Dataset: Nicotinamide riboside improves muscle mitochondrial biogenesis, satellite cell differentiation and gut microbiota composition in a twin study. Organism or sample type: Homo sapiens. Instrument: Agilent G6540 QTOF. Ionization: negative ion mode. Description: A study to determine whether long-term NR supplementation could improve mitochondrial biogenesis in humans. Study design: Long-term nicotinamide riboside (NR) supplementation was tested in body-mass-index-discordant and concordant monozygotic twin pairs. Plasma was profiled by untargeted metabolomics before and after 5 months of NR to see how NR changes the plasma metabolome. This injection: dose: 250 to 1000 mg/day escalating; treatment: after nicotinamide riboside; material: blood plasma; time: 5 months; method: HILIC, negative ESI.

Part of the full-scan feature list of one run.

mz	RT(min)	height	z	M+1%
424.985	6.63	1.1e3	-	-
530.997	6.63	9.5e2	-	-
554.999	6.63	9.0e2	-	-
408.993	6.64	1.3e3	-	-
558.991	6.64	9.4e2	-	-
556.991	6.64	9.2e2	-	-
358.995	6.65	1.3e3	-	-
461.000	6.65	1.1e3	-	-
340.995	6.65	1.0e3	-	-
506.998	6.65	9.0e2	-	-
422.965	6.66	1.3e3	-	-
360.993	6.66	1.0e3	-	-
687.001	6.66	9.3e2	-	-
294.984	6.67	1.3e3	-	-
485.000	6.68	1.1e3	-	-
516.996	6.68	1.0e3	-	-
625.000	6.68	9.5e2	-	-
508.995	6.68	8.9e2	-	-
302.990	6.69	1.2e3	-	-
333.000	6.69	1.1e3	-	-
599.000	6.69	1.1e3	-	-
614.997	6.69	9.4e2	-	-
510.992	6.70	1.3e3	-	-
522.997	6.70	1.1e3	-	-
490.992	6.70	9.6e2	-	-
533.005	6.70	9.5e2	-	-
647.000	6.70	9.2e2	-	-
466.998	6.71	1.1e3	-	-
338.997	6.71	1.1e3	-	-
454.997	6.71	1.0e3	-	-
619.000	6.71	8.9e2	-	-
412.988	6.72	1.1e3	-	-
472.996	6.72	1.1e3	-	-
505.000	6.72	1.0e3	-	-
635.000	6.72	9.9e2	-	-
274.995	6.72	9.3e2	-	-
497.001	6.72	9.0e2	-	-
588.996	6.73	1.1e3	-	-
763.002	6.73	1.1e3	-	-
468.997	6.73	1.0e3	-	-
354.988	6.73	9.1e2	-	-
678.998	6.73	9.1e2	-	-
584.990	6.73	9.1e2	-	-
418.990	6.74	1.2e3	-	-
432.995	6.74	1.0e3	-	-
438.997	6.74	1.0e3	-	-
595.000	6.74	9.3e2	-	-
672.998	6.74	9.2e2	-	-
564.995	6.74	9.0e2	-	-
368.996	6.75	1.2e3	-	-
406.994	6.75	1.1e3	-	-
528.992	6.75	9.9e2	-	-
392.990	6.75	9.0e2	-	-
376.990	6.76	1.4e3	-	-
318.990	6.76	1.1e3	-	-
228.993	6.78	1.2e3	-	-
342.992	6.78	9.8e2	-	-
514.997	6.79	1.3e3	-	-
442.988	6.79	1.0e3	-	-
512.994	6.79	8.9e2	-	-
544.996	6.80	1.1e3	-	-
346.994	6.80	9.9e2	-	-
366.992	6.81	1.1e3	-	-
400.994	6.81	1.1e3	-	-
458.991	6.81	1.0e3	-	-
368.989	6.82	1.2e3	-	-
350.995	6.82	1.2e3	-	-
300.991	6.82	1.1e3	-	-
594.990	6.82	1.1e3	-	-
396.993	6.82	9.7e2	-	-
418.997	6.82	9.3e2	-	-
374.990	6.83	1.3e3	-	-
391.002	6.83	1.1e3	-	-
597.003	6.83	9.9e2	-	-
584.998	6.84	1.1e3	-	-
532.997	6.84	9.9e2	-	-
518.996	6.84	9.7e2	-	-
506.992	6.85	1.1e3	-	-
328.992	6.86	1.0e3	-	-
508.995	6.86	9.0e2	-	-
246.990	6.87	1.1e3	-	-
661.000	6.87	9.2e2	-	-
464.998	6.87	9.0e2	-	-
420.996	6.88	9.8e2	-	-
456.992	6.88	9.4e2	-	-
554.993	6.88	9.2e2	-	-
428.991	6.88	9.1e2	-	-
370.998	6.89	1.0e3	-	-
346.997	6.89	9.1e2	-	-
542.995	6.90	1.0e3	-	-
404.996	6.90	8.9e2	-	-
483.001	6.92	1.0e3	-	-
534.997	6.92	9.7e2	-	-
598.999	6.92	9.1e2	-	-
424.993	6.92	9.1e2	-	-
318.987	6.93	1.2e3	-	-
390.997	6.93	1.1e3	-	-
496.997	6.94	1.1e3	-	-
570.997	6.94	1.0e3	-	-
434.999	6.94	9.7e2	-	-
230.987	6.94	9.3e2	-	-
314.992	6.95	1.1e3	-	-
649.000	6.95	1.0e3	-	-
690.993	6.95	9.4e2	-	-
336.991	6.95	9.4e2	-	-
436.991	6.96	1.1e3	-	-
473.002	6.96	1.0e3	-	-
300.995	6.96	1.0e3	-	-
682.999	6.96	9.2e2	-	-
360.998	6.97	1.1e3	-	-
478.994	6.97	1.0e3	-	-
546.999	6.97	1.0e3	-	-
332.998	6.97	1.0e3	-	-
422.995	6.97	1.0e3	-	-
294.987	6.98	1.3e3	-	-
306.997	6.98	1.1e3	-	-
523.002	6.98	9.4e2	-	-
416.997	6.98	9.2e2	-	-
244.989	6.99	1.4e3	-	-
324.995	6.99	1.2e3	-	-
312.993	6.99	9.1e2	-	-
322.994	7.00	9.1e2	-	-
500.992	7.00	9.0e2	-	-
555.001	7.01	1.1e3	-	-
556.996	7.01	9.7e2	-	-
226.992	7.01	9.1e2	-	-
350.995	7.01	9.0e2	-	-
456.990	7.02	1.1e3	-	-
402.985	7.02	9.7e2	-	-
540.991	7.03	9.9e2	-	-
618.997	7.03	9.1e2	-	-
710.998	7.04	1.1e3	-	-
590.995	7.04	9.4e2	-	-
657.002	7.04	8.9e2	-	-
236.981	7.05	9.0e2	-	-
604.997	7.06	1.1e3	-	-
464.992	7.07	9.0e2	-	-
502.997	7.07	8.9e2	-	-
433.000	7.08	1.0e3	-	-
390.991	7.08	9.6e2	-	-
699.006	7.08	9.5e2	-	-
493.000	7.08	9.2e2	-	-
504.998	7.09	1.2e3	-	-
566.999	7.09	1.0e3	-	-
398.995	7.09	9.1e2	-	-
350.991	7.10	1.1e3	-	-
418.991	7.10	1.1e3	-	-
396.991	7.10	9.9e2	-	-
340.995	7.10	9.2e2	-	-
665.007	7.10	9.0e2	-	-
368.989	7.11	1.0e3	-	-
262.997	7.11	9.5e2	-	-
334.992	7.12	9.4e2	-	-
386.991	7.12	9.3e2	-	-
268.987	7.13	1.3e3	-	-
294.983	7.13	1.2e3	-	-
537.002	7.14	1.2e3	-	-
314.988	7.14	1.2e3	-	-
452.997	7.14	1.0e3	-	-
616.999	7.15	1.1e3	-	-
506.995	7.16	9.4e2	-	-
423.001	7.16	9.1e2	-	-
434.994	7.17	1.4e3	-	-
490.995	7.17	1.0e3	-	-
631.000	7.17	9.4e2	-	-
390.999	7.18	1.0e3	-	-
474.990	7.19	1.1e3	-	-
518.995	7.19	9.2e2	-	-
476.995	7.19	9.1e2	-	-
338.997	7.20	1.1e3	-	-
603.001	7.20	9.9e2	-	-
426.997	7.20	9.0e2	-	-
350.990	7.21	1.3e3	-	-
322.997	7.21	9.8e2	-	-
424.992	7.21	9.4e2	-	-
620.999	7.21	9.2e2	-	-
410.998	7.22	9.0e2	-	-
681.003	7.23	1.0e3	-	-
570.992	7.23	9.4e2	-	-
635.007	7.23	9.1e2	-	-
307.000	7.24	1.1e3	-	-
380.998	7.24	9.7e2	-	-
669.006	7.24	9.4e2	-	-
406.997	7.25	1.1e3	-	-
394.991	7.25	1.1e3	-	-
536.994	7.25	9.9e2	-	-
322.994	7.25	9.5e2	-	-
302.991	7.25	9.4e2	-	-
773.001	7.25	9.2e2	-	-
416.994	7.26	1.1e3	-	-
673.003	7.26	1.0e3	-	-
392.987	7.26	9.3e2	-	-
610.998	7.26	9.1e2	-	-
532.997	7.26	8.9e2	-	-
405.000	7.27	1.1e3	-	-
540.994	7.27	9.6e2	-	-
542.996	7.27	8.9e2	-	-
456.996	7.28	1.2e3	-	-
400.991	7.28	1.1e3	-	-
453.003	7.28	1.0e3	-	-
632.999	7.28	1.0e3	-	-
300.993	7.28	1.0e3	-	-
274.994	7.28	9.7e2	-	-
567.005	7.29	1.0e3	-	-
582.998	7.29	1.0e3	-	-
480.996	7.29	9.2e2	-	-
402.996	7.29	9.1e2	-	-
294.983	7.30	1.1e3	-	-
562.995	7.30	1.1e3	-	-
494.992	7.31	9.1e2	-	-
346.994	7.32	1.4e3	-	-
487.001	7.32	1.2e3	-	-
314.991	7.33	1.0e3	-	-
386.996	7.34	1.1e3	-	-
256.988	7.35	1.1e3	-	-
450.994	7.36	1.0e3	-	-
436.995	7.36	9.9e2	-	-
596.999	7.36	9.0e2	-	-
226.995	7.37	1.3e3	-	-
374.987	7.37	1.2e3	-	-
442.994	7.37	1.1e3	-	-
418.988	7.37	9.8e2	-	-
338.993	7.37	9.7e2	-	-
522.996	7.38	1.0e3	-	-
259.000	7.38	9.8e2	-	-
492.990	7.38	9.6e2	-	-
294.986	7.39	1.2e3	-	-
422.996	7.39	1.1e3	-	-
595.001	7.39	9.0e2	-	-
507.004	7.40	9.6e2	-	-
430.995	7.41	1.2e3	-	-
408.993	7.41	1.1e3	-	-
432.995	7.41	1.1e3	-	-
324.994	7.42	1.1e3	-	-
578.999	7.42	1.1e3	-	-
601.002	7.42	9.0e2	-	-
512.999	7.42	8.9e2	-	-
392.993	7.43	1.0e3	-	-
568.995	7.45	1.1e3	-	-
532.999	7.45	1.0e3	-	-
627.002	7.45	9.9e2	-	-
348.993	7.45	9.8e2	-	-
537.001	7.47	1.2e3	-	-
406.994	7.47	1.2e3	-	-
268.987	7.47	1.1e3	-	-
386.990	7.47	9.7e2	-	-
490.995	7.47	9.2e2	-	-
376.987	7.48	1.1e3	-	-
452.996	7.48	1.1e3	-	-
113.989	7.48	9.0e2	-	-
434.995	7.49	1.1e3	-	-
554.998	7.49	1.0e3	-	-
649.002	7.49	9.6e2	-	-
448.997	7.49	9.5e2	-	-
474.996	7.49	9.2e2	-	-
344.990	7.50	1.1e3	-	-
338.998	7.50	1.0e3	-	-
464.998	7.50	1.0e3	-	-
302.989	7.50	1.0e3	-	-
350.996	7.50	9.7e2	-	-
390.998	7.51	1.1e3	-	-
404.998	7.51	9.6e2	-	-
424.991	7.52	1.1e3	-	-
538.995	7.52	9.4e2	-	-
440.995	7.53	1.4e3	-	-
354.995	7.53	1.1e3	-	-
396.992	7.54	1.0e3	-	-
294.987	7.54	9.6e2	-	-
1033.990	7.55	1.0e3	-	-
162.840	7.55	9.4e2	-	-
246.962	7.56	1.0e3	-	-
508.988	7.58	9.8e2	-	-
408.990	7.58	9.0e2	-	-
160.842	7.59	1.1e3	-	-
384.993	7.60	1.1e3	-	-
522.999	7.61	1.0e3	-	-
530.994	7.61	9.6e2	-	-
587.002	7.64	9.7e2	-	-
468.993	7.65	1.1e3	-	-
450.993	7.65	9.9e2	-	-
484.995	7.65	9.9e2	-	-
665.001	7.65	9.6e2	-	-
418.994	7.65	9.4e2	-	-
598.992	7.65	9.0e2	-	-
426.986	7.66	1.1e3	-	-
697.004	7.66	9.2e2	-	-
444.990	7.67	9.7e2	-	-
634.997	7.67	8.9e2	-	-
422.994	7.68	9.6e2	-	-
352.987	7.68	9.0e2	-	-
386.992	7.68	8.9e2	-	-
326.991	7.69	1.3e3	-	-
340.999	7.69	9.7e2	-	-
454.997	7.69	9.2e2	-	-
452.994	7.70	9.8e2	-	-
284.997	7.70	9.4e2	-	-
604.998	7.71	1.0e3	-	-
486.997	7.71	9.4e2	-	-
438.996	7.71	9.1e2	-	-
428.996	7.71	9.0e2	-	-
464.991	7.73	9.9e2	-	-
360.991	7.73	9.3e2	-	-
342.990	7.74	9.4e2	-	-
390.999	7.75	1.1e3	-	-
540.995	7.75	8.9e2	-	-
312.992	7.76	9.0e2	-	-
406.994	7.77	1.0e3	-	-
524.992	7.77	9.5e2	-	-
162.985	7.77	9.4e2	-	-
586.998	7.77	9.4e2	-	-
470.995	7.78	9.3e2	-	-
322.994	7.80	1.1e3	-	-
338.992	7.80	9.8e2	-	-
382.996	7.80	9.6e2	-	-
416.998	7.80	9.3e2	-	-
294.984	7.81	1.1e3	-	-
244.986	7.81	1.1e3	-	-
408.994	7.81	1.0e3	-	-
340.999	7.81	1.0e3	-	-
412.995	7.82	1.1e3	-	-
434.997	7.82	9.1e2	-	-
472.997	7.84	1.1e3	-	-
464.999	7.84	1.1e3	-	-
250.996	7.84	9.4e2	-	-
595.002	7.84	8.9e2	-	-
374.991	7.85	1.3e3	-	-
356.992	7.85	1.1e3	-	-
400.997	7.85	1.0e3	-	-
300.993	7.85	9.9e2	-	-
574.997	7.85	9.4e2	-	-
622.994	7.85	9.3e2	-	-
506.999	7.86	1.2e3	-	-
422.999	7.86	1.2e3	-	-
520.991	7.86	9.0e2	-	-
432.993	7.87	9.8e2	-	-
554.996	7.87	9.7e2	-	-
180.989	7.87	9.0e2	-	-
526.998	7.88	9.8e2	-	-
372.999	7.88	9.7e2	-	-
518.995	7.88	9.2e2	-	-
508.993	7.88	9.1e2	-	-
302.989	7.89	9.5e2	-	-
548.998	7.89	9.2e2	-	-
599.001	7.89	9.1e2	-	-
676.996	7.90	9.8e2	-	-
400.992	7.93	9.3e2	-	-
318.985	7.94	1.2e3	-	-
338.995	7.94	9.4e2	-	-
516.996	7.95	9.9e2	-	-
448.994	7.95	9.6e2	-	-
438.992	7.95	8.9e2	-	-
408.994	7.96	1.3e3	-	-
350.993	7.96	1.3e3	-	-
614.996	7.96	9.5e2	-	-
370.995	7.96	9.3e2	-	-
687.000	7.96	9.2e2	-	-
336.991	7.97	1.0e3	-	-
787.009	7.97	9.6e2	-	-
482.996	7.98	1.1e3	-	-
528.997	7.98	9.3e2	-	-
402.994	7.98	9.2e2	-	-
417.001	7.99	1.1e3	-	-
536.994	7.99	9.2e2	-	-
424.985	7.99	9.2e2	-	-
569.003	7.99	9.0e2	-	-
376.986	8.00	1.1e3	-	-
456.991	8.00	1.0e3	-	-
400.995	8.02	1.1e3	-	-
436.991	8.02	1.0e3	-	-
588.997	8.02	9.0e2	-	-
637.000	8.02	8.9e2	-	-
376.990	8.03	1.1e3	-	-
368.987	8.03	1.0e3	-	-
546.998	8.03	9.3e2	-	-
598.994	8.04	9.1e2	-	-
418.994	8.05	1.1e3	-	-
580.998	8.05	1.0e3	-	-
372.993	8.05	9.9e2	-	-
384.990	8.05	9.9e2	-	-
390.995	8.05	9.2e2	-	-
464.994	8.05	9.2e2	-	-
522.999	8.06	1.1e3	-	-
466.996	8.06	9.9e2	-	-
416.998	8.06	9.8e2	-	-
472.999	8.07	9.9e2	-	-
160.843	8.08	1.3e3	-	-
132.868	8.10	1.1e3	-	-
374.995	8.13	1.1e3	-	-
134.866	8.16	1.1e3	-	-
314.989	8.17	1.3e3	-	-
162.839	8.17	1.1e3	-	-
268.986	8.18	1.2e3	-	-
534.995	8.19	9.5e2	-	-
356.996	8.20	1.1e3	-	-
614.997	8.21	9.3e2	-	-
344.985	8.22	1.2e3	-	-
244.988	8.22	1.1e3	-	-
350.993	8.22	9.8e2	-	-
386.992	8.22	9.0e2	-	-
506.995	8.23	1.0e3	-	-
